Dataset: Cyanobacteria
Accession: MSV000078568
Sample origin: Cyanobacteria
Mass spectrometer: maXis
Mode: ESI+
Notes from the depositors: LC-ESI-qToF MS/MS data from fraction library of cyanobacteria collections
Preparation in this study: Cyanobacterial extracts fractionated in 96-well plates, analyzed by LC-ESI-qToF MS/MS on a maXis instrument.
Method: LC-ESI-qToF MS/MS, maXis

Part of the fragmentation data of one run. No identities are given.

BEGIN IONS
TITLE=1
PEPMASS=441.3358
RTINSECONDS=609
125.098 38
125.133 36
135.119 42
164.115 48
170.009 45
187.100 84
188.098 48
191.181 38
192.071 50
201.093 40
226.953 73
273.124 52
293.230 46
297.136 37
306.896 38
311.264 42
313.286 38
314.277 40
325.284 47
329.238 41
336.279 41
363.246 44
369.290 46
373.691 40
382.260 41
389.342 37
400.237 46
411.226 41
414.826 38
415.495 51
423.389 52
425.326 69
439.159 41
439.289 38
439.352 158
441.334 999
END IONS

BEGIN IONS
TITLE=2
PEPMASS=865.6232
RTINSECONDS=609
158.966 65
158.992 58
182.958 63
200.966 58
250.127 58
265.170 62
301.170 66
310.130 65
320.868 106
334.194 59
367.175 58
376.965 206
414.283 63
428.188 58
437.276 58
441.327 63
460.343 80
463.333 70
479.247 65
495.593 68
515.217 63
533.286 61
549.397 63
551.498 69
553.224 58
585.218 61
651.502 59
660.824 61
675.365 65
759.245 72
805.487 59
811.248 80
859.503 62
862.879 66
863.628 87
865.619 999
END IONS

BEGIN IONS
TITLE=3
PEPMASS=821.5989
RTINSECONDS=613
129.064 42
226.952 45
299.056 34
305.159 34
311.235 38
329.180 41
329.249 49
331.079 36
341.187 40
343.138 35
362.919 42
394.776 37
432.288 38
457.418 39
479.342 38
481.287 39
495.581 35
581.366 35
627.248 35
664.766 34
681.725 39
684.295 43
684.363 39
689.438 34
715.002 35
729.487 51
753.554 37
755.486 34
817.482 35
818.437 67
818.525 42
818.612 38
818.964 34
819.569 44
819.613 45
821.594 999
END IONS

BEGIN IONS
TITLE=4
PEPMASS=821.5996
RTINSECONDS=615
125.131 46
157.085 40
158.105 44
163.104 50
195.097 40
198.972 43
226.948 145
226.973 50
244.990 46
289.144 45
379.938 45
394.293 44
407.363 40
410.305 41
430.257 46
442.280 48
456.307 42
482.243 45
489.341 59
494.569 40
508.031 40
535.936 46
577.303 42
645.787 42
682.534 43
733.991 55
752.394 42
795.007 44
800.606 49
802.608 47
817.585 93
817.974 47
818.565 41
818.638 61
819.339 46
821.593 999
END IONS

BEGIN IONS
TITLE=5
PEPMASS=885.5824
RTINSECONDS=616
171.004 40
226.950 50
301.139 113
362.923 42
413.265 517
414.266 102
494.564 430
495.298 999
495.565 201
496.301 452
496.569 60
497.301 64
885.582 86
END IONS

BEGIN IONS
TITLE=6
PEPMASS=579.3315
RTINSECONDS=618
119.081 40
158.075 47
165.057 44
186.124 50
203.144 51
226.957 59
264.933 44
272.148 47
281.149 42
281.192 40
287.114 44
290.286 48
296.268 43
365.202 42
381.191 68
381.247 56
382.221 55
390.324 56
411.202 50
427.299 73
440.286 47
467.343 45
485.392 51
497.549 44
523.269 126
524.272 43
524.329 52
537.246 43
540.235 47
543.140 43
576.440 80
576.509 47
576.875 48
577.353 66
577.444 71
579.328 999
END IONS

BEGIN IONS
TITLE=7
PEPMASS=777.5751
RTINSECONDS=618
111.115 72
184.068 118
186.132 68
226.946 120
236.226 80
264.949 84
269.034 74
283.215 101
326.280 68
351.283 68
368.034 86
376.891 92
383.265 75
386.244 72
387.188 75
388.243 75
388.698 106
389.342 82
413.258 147
414.272 106
436.249 92
448.249 80
454.286 87
466.311 75
471.678 75
522.589 123
525.797 70
591.659 72
613.823 77
643.272 118
652.594 77
711.516 70
760.633 74
763.501 72
775.482 72
777.569 999
END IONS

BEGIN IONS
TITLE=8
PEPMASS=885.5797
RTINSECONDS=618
115.041 98
173.116 75
178.106 81
226.947 81
232.109 82
283.018 75
283.131 79
295.210 77
359.255 82
380.241 79
413.268 363
414.266 149
418.323 79
424.268 86
433.248 77
444.917 88
490.453 79
494.564 999
495.299 480
495.565 453
496.301 213
497.581 90
520.794 86
544.379 79
546.415 77
633.441 84
634.418 91
649.856 82
688.844 104
783.367 79
798.886 82
808.625 77
839.397 79
881.593 77
883.604 131
885.568 127
END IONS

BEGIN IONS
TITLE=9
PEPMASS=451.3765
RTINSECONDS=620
172.005 65
185.999 53
191.118 55
243.933 59
248.001 55
260.009 53
271.262 55
304.072 53
308.265 52
313.286 53
338.344 67
349.304 59
351.309 114
389.247 56
395.370 58
413.206 61
413.263 326
413.332 65
414.266 44
414.960 58
449.303 49
451.376 999
END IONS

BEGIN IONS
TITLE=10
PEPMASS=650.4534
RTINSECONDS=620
105.065 22
120.089 21
145.100 25
155.109 29
157.965 26
193.062 23
193.154 20
222.091 24
226.950 47
243.128 21
251.122 21
251.151 21
251.239 20
292.135 20
308.877 23
309.885 20
312.328 39
314.188 27
330.207 22
333.205 26
362.927 30
370.286 23
375.231 22
392.289 24
403.229 20
413.290 23
419.272 25
427.311 22
579.286 25
594.479 24
615.530 21
623.461 27
640.347 20
647.444 43
648.432 54
650.448 999
END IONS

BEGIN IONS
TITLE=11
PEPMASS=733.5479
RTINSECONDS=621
125.129 32
137.137 39
144.116 44
158.992 37
166.120 33
214.111 37
216.966 38
226.952 73
233.107 35
249.155 39
261.256 50
277.178 38
278.183 40
322.287 35
340.252 42
380.265 35
397.330 34
398.201 32
400.369 36
413.268 56
430.909 37
441.369 37
453.243 32
455.097 35
458.383 41
463.843 48
469.312 32
586.485 39
607.361 37
666.482 37
669.656 32
702.863 46
713.031 33
729.005 38
731.563 65
733.540 999
END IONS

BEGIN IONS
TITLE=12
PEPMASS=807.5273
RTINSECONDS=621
103.039 77
129.051 83
141.048 82
146.118 77
203.099 75
227.964 127
307.193 87
313.269 121
316.295 82
321.859 88
333.191 166
355.278 85
356.322 80
381.150 98
413.267 114
414.272 103
421.260 77
437.185 104
437.318 78
470.166 78
495.216 88
497.307 142
498.310 114
552.279 98
569.328 246
637.390 215
671.414 78
677.412 109
691.426 114
719.435 522
719.537 78
720.436 222
721.442 124
805.504 132
805.578 100
807.519 999
END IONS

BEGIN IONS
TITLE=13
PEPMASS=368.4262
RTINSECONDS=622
144.958 74
231.055 66
240.189 84
253.871 84
301.146 86
310.302 62
325.152 61
366.767 118
368.423 999
END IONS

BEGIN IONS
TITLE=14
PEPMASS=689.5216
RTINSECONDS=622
123.043 29
162.909 30
172.003 43
186.898 32
189.164 31
210.186 36
223.032 29
242.924 29
277.175 33
289.175 36
320.268 46
339.216 40
341.227 31
352.168 30
371.083 36
380.256 51
396.293 35
400.301 31
437.247 31
442.168 31
449.329 31
451.352 37
454.342 33
477.384 34
487.276 31
497.340 29
508.876 35
535.274 29
581.459 31
593.479 31
641.562 32
643.424 32
686.427 71
687.197 41
687.525 89
689.517 999
END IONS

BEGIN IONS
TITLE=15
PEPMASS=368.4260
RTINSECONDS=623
97.100 53
111.080 58
142.026 48
149.131 76
184.888 155
197.217 56
239.096 47
273.173 48
309.167 57
319.290 56
338.242 56
366.299 89
366.767 44
368.425 999
END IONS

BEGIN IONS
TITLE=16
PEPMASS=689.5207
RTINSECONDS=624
105.073 27
171.064 27
216.928 30
235.172 30
241.082 29
241.156 28
256.192 30
306.200 34
311.211 28
318.305 30
391.242 28
405.178 29
415.281 46
418.256 41
420.880 31
437.222 34
441.298 29
479.378 32
518.834 36
531.225 29
534.257 27
534.441 32
557.380 28
560.232 27
567.392 29
579.306 31
592.512 29
614.154 29
615.163 32
651.456 33
671.538 34
686.219 33
686.452 57
687.470 45
687.521 44
689.518 999
END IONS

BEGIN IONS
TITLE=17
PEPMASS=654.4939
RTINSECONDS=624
129.055 64
134.103 56
194.118 48
226.952 53
233.101 51
265.131 46
287.128 61
310.836 59
342.218 60
350.224 50
359.214 54
395.303 69
396.285 59
399.203 48
405.142 55
406.417 48
413.284 50
424.305 46
445.317 45
457.798 49
509.321 46
525.064 48
550.284 45
560.266 80
611.375 50
618.502 49
621.878 60
630.474 50
636.487 59
640.539 61
650.430 61
651.306 63
651.466 183
651.563 84
652.536 60
654.488 999
END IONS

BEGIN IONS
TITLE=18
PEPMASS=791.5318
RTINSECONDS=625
158.959 32
226.086 41
226.948 100
237.151 55
243.083 54
248.063 35
269.122 32
306.896 34
313.180 34
351.219 44
362.927 47
368.327 34
403.325 41
414.272 39
453.381 46
474.369 34
475.419 40
497.309 93
515.890 68
533.180 41
535.287 80
566.890 48
596.523 47
615.619 35
624.469 70
639.402 34
661.404 36
720.383 34
766.430 34
773.565 47
775.720 38
787.505 47
788.493 39
788.562 62
789.508 81
791.526 999
END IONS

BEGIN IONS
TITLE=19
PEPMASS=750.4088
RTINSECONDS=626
109.101 66
158.967 74
215.143 70
226.951 77
259.202 109
260.213 79
313.270 132
329.244 82
336.267 67
350.168 80
363.261 72
386.101 74
401.293 79
413.262 89
429.280 69
494.565 77
511.762 70
521.030 66
556.839 73
587.357 67
589.476 153
621.425 67
681.529 103
682.538 129
693.345 107
709.377 999
709.622 67
710.386 574
711.380 724
712.386 179
732.573 82
746.578 117
747.556 112
747.990 70
748.493 76
748.570 86
END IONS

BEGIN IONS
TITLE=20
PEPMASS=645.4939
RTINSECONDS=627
165.128 10
194.136 10
226.945 26
227.950 10
260.224 9
294.936 11
296.288 10
306.903 10
315.388 11
327.189 10
328.197 15
341.278 10
350.219 16
358.157 12
362.921 11
413.265 10
414.243 25
442.864 16
444.950 10
547.354 9
570.879 12
579.438 12
619.168 10
619.412 10
620.397 12
626.430 14
628.472 9
642.387 10
642.522 22
643.273 20
643.374 16
643.413 11
643.455 13
643.513 14
643.606 12
645.488 999
END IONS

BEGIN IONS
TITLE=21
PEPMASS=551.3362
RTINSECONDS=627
194.087 85
223.114 87
226.951 105
228.164 120
268.127 87
276.790 107
281.916 89
282.311 78
289.103 98
301.176 85
310.312 82
325.844 82
353.199 167
354.212 223
366.274 98
371.128 89
381.234 107
382.354 80
402.800 114
406.259 80
429.435 80
476.326 127
480.342 172
483.026 114
484.076 80
489.843 98
497.276 89
516.486 94
522.310 98
533.344 80
548.336 94
548.371 94
548.516 136
549.339 89
549.580 96
551.330 999
END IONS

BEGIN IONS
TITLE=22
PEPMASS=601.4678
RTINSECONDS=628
93.083 31
147.121 26
158.960 81
200.139 27
204.087 25
206.088 40
226.950 77
227.956 31
241.121 24
284.848 24
296.134 28
311.281 26
329.148 26
333.121 26
342.319 29
347.221 24
362.924 34
365.948 32
373.306 28
422.870 25
439.342 25
463.328 24
465.915 31
467.343 36
488.752 28
535.331 37
566.878 28
570.334 25
598.381 47
598.460 42
598.896 42
599.341 28
599.410 83
599.472 31
599.866 31
601.464 999
END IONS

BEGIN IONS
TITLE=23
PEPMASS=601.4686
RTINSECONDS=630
135.114 9
158.961 14
176.117 11
205.140 10
220.102 10
226.948 24
228.962 14
262.922 10
294.939 16
301.254 10
318.166 10
325.188 10
328.239 11
330.248 9
337.270 14
340.298 9
352.231 11
359.190 9
362.924 28
398.908 9
421.742 10
451.207 11
465.216 9
488.771 13
535.342 12
543.441 11
569.849 9
577.352 11
584.492 11
595.858 11
598.472 17
598.506 20
598.903 14
599.428 33
599.460 11
601.465 999
END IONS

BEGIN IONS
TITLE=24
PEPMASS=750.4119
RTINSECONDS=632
156.034 48
159.977 44
216.913 44
220.096 40
233.189 41
248.941 45
313.148 45
352.242 46
392.186 40
412.324 44
413.257 48
414.279 47
475.341 50
512.343 44
546.768 42
551.394 55
564.559 40
590.487 77
614.878 52
681.530 71
696.339 62
709.379 999
710.382 438
711.378 518
712.377 236
713.386 47
726.185 59
732.606 44
743.982 42
746.576 42
746.830 50
748.567 96
750.410 49
END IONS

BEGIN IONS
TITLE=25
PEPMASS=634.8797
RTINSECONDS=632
90.978 227
142.938 193
158.065 203
158.963 502
225.796 208
226.954 338
235.130 256
312.212 198
313.267 203
315.866 208
329.198 241
333.212 208
362.928 999
423.251 217
427.290 251
430.913 724
460.216 323
461.235 208
487.258 241
498.892 227
519.234 328
530.183 208
533.265 222
534.254 333
550.287 198
561.220 236
561.286 960
562.289 468
563.299 391
565.316 203
575.333 227
600.453 208
605.908 203
607.286 275
618.565 256
632.413 208
END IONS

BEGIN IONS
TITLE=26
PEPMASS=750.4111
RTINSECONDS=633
121.063 48
135.103 48
205.178 59
226.949 100
236.156 55
250.108 54
275.200 48
279.230 49
333.234 49
337.279 56
364.275 48
413.263 111
421.370 52
429.313 50
436.257 52
456.325 64
494.549 64
575.451 50
589.482 100
590.498 75
598.695 55
650.323 60
653.327 56
656.709 55
681.543 59
693.342 56
694.352 68
695.336 90
709.379 999
710.383 422
711.380 495
712.382 349
746.827 63
747.592 59
748.594 65
750.418 58
END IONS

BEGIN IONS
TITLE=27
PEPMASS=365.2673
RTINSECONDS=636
127.037 64
127.129 64
158.964 171
182.896 72
202.894 66
226.951 223
227.955 55
228.869 64
252.873 69
269.011 63
279.227 52
321.237 325
322.222 49
326.794 55
331.713 55
363.186 56
363.216 66
363.297 61
365.263 999
END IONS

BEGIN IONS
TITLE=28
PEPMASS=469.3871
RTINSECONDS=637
116.052 9
172.114 10
192.057 9
211.107 9
234.151 9
243.281 10
264.118 12
274.735 9
316.752 9
371.095 11
387.894 9
390.769 9
398.380 9
400.811 12
413.251 12
432.772 11
432.826 12
454.376 9
462.952 9
466.322 9
466.375 9
466.426 11
466.469 10
466.531 133
466.824 34
467.278 13
467.348 48
467.438 13
467.538 114
467.792 10
467.831 9
469.387 999
END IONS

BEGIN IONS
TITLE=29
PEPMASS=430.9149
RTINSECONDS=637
105.067 74
109.102 84
135.082 71
158.961 121
159.115 99
162.904 67
163.115 64
175.116 129
175.152 69
177.128 69
188.114 67
203.138 72
203.178 74
217.159 67
226.949 999
226.988 92
228.960 94
229.834 67
287.249 71
294.935 119
296.131 72
303.257 76
309.244 72
325.285 71
331.286 65
341.279 82
362.915 114
371.091 64
375.189 76
381.807 67
383.357 69
397.352 77
411.364 97
412.365 89
429.319 119
429.372 495
END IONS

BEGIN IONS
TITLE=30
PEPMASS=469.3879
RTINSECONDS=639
116.053 9
172.113 16
200.944 8
207.130 8
214.155 12
230.218 12
239.148 9
243.937 7
266.011 7
276.974 7
284.823 7
309.066 7
353.260 10
381.380 7
388.362 7
421.388 11
428.366 9
429.327 10
431.321 7
438.277 7
453.452 8
466.304 7
466.338 10
466.420 11
466.535 101
466.769 7
467.298 9
467.349 62
467.537 74
467.796 8
467.860 9
469.386 999
END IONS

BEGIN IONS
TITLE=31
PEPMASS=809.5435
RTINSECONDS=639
185.040 94
201.036 84
226.954 72
227.052 76
301.092 73
313.270 75
343.138 66
371.172 99
373.109 90
385.182 61
429.164 58
445.196 65
471.224 62
497.308 181
498.306 171
527.290 87
550.388 63
553.294 87
569.332 250
583.341 92
587.410 80
589.314 51
597.362 79
625.383 54
639.371 215
640.380 168
641.366 70
670.418 52
721.448 379
722.452 219
723.461 68
789.517 53
791.527 236
793.538 73
807.523 353
809.541 999
END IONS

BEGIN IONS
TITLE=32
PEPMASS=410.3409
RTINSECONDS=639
108.092 77
133.098 57
190.906 83
201.164 53
292.901 49
316.161 68
353.327 61
363.311 49
380.381 33
394.339 48
408.354 100
410.340 999
END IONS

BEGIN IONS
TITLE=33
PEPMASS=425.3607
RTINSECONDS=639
109.100 36
123.118 44
131.078 28
133.103 27
145.088 32
159.073 27
173.992 32
177.088 27
178.032 32
179.182 30
184.885 27
199.153 32
201.158 33
211.148 32
236.071 32
250.093 28
253.190 32
263.113 28
274.149 30
310.861 32
312.319 29
335.152 31
356.289 27
365.256 30
385.168 29
397.380 28
411.360 30
423.338 34
425.360 999
END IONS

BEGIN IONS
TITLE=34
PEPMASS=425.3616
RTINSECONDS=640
93.067 18
107.082 22
111.115 21
133.093 17
139.004 16
154.015 23
161.093 16
185.134 18
199.145 20
205.081 19
215.143 16
240.918 22
245.827 16
262.706 18
329.286 16
372.231 18
390.239 16
408.390 21
417.734 18
419.914 16
420.677 18
422.909 20
423.353 16
425.359 999
END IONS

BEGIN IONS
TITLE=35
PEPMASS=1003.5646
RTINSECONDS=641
105.069 111
106.955 107
133.103 138
215.143 100
226.951 93
291.244 102
340.196 93
344.218 91
362.924 93
388.845 154
390.211 93
420.889 100
468.912 107
511.264 93
515.765 89
524.841 93
544.422 93
573.301 87
578.349 98
660.357 96
679.318 91
701.830 98
775.756 96
778.497 91
801.468 100
802.441 91
803.530 91
811.482 89
835.470 105
872.801 93
906.874 87
933.840 100
935.568 999
936.572 667
937.579 303
957.555 165
END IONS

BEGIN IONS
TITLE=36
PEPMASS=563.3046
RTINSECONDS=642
106.950 48
137.076 49
154.990 66
158.964 93
209.108 54
219.143 53
226.949 227
275.266 55
294.938 115
295.190 60
361.132 54
362.926 215
381.390 48
383.001 50
419.656 60
430.912 101
433.201 96
434.247 48
435.255 161
436.261 50
447.215 209
448.225 77
461.231 144
489.273 49
507.266 62
534.268 67
535.274 124
536.266 55
537.287 81
546.489 58
550.302 63
560.494 62
560.527 56
561.383 124
561.496 63
563.300 999
END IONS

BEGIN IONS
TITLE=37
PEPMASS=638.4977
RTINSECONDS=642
128.047 85
133.088 99
158.961 127
166.908 99
226.951 680
282.318 83
284.902 77
296.899 77
305.809 81
309.265 81
319.133 85
332.174 77
362.927 178
368.281 93
373.187 89
423.157 81
437.126 91
440.102 75
460.232 91
462.228 81
474.383 111
505.290 87
533.258 75
533.304 87
566.883 91
567.450 176
568.448 79
572.437 81
574.467 95
599.419 147
600.370 117
606.899 83
635.332 242
636.321 178
636.385 99
638.493 999
END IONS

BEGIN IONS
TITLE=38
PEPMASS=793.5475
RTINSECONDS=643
97.021 62
124.999 86
173.129 57
236.144 95
237.138 62
252.910 69
284.955 56
326.880 72
332.187 69
378.306 66
381.327 61
388.164 62
456.830 56
474.377 132
475.386 97
497.306 271
498.311 253
520.352 86
525.842 72
535.285 67
537.299 121
622.484 183
660.482 80
660.801 78
704.523 100
705.511 56
711.388 56
721.717 60
724.511 64
774.583 154
775.585 142
789.494 84
790.527 105
790.591 95
791.521 241
793.538 999
END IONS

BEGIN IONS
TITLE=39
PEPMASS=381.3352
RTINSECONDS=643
128.919 65
147.113 92
175.950 58
190.897 54
214.026 67
273.100 76
342.194 61
379.289 53
381.332 999
END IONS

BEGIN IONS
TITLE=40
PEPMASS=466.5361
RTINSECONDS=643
214.221 83
214.244 100
226.951 73
227.203 67
242.281 77
244.287 79
265.205 106
270.242 85
344.832 71
400.791 69
401.013 69
424.156 75
464.442 90
464.671 48
466.531 999
END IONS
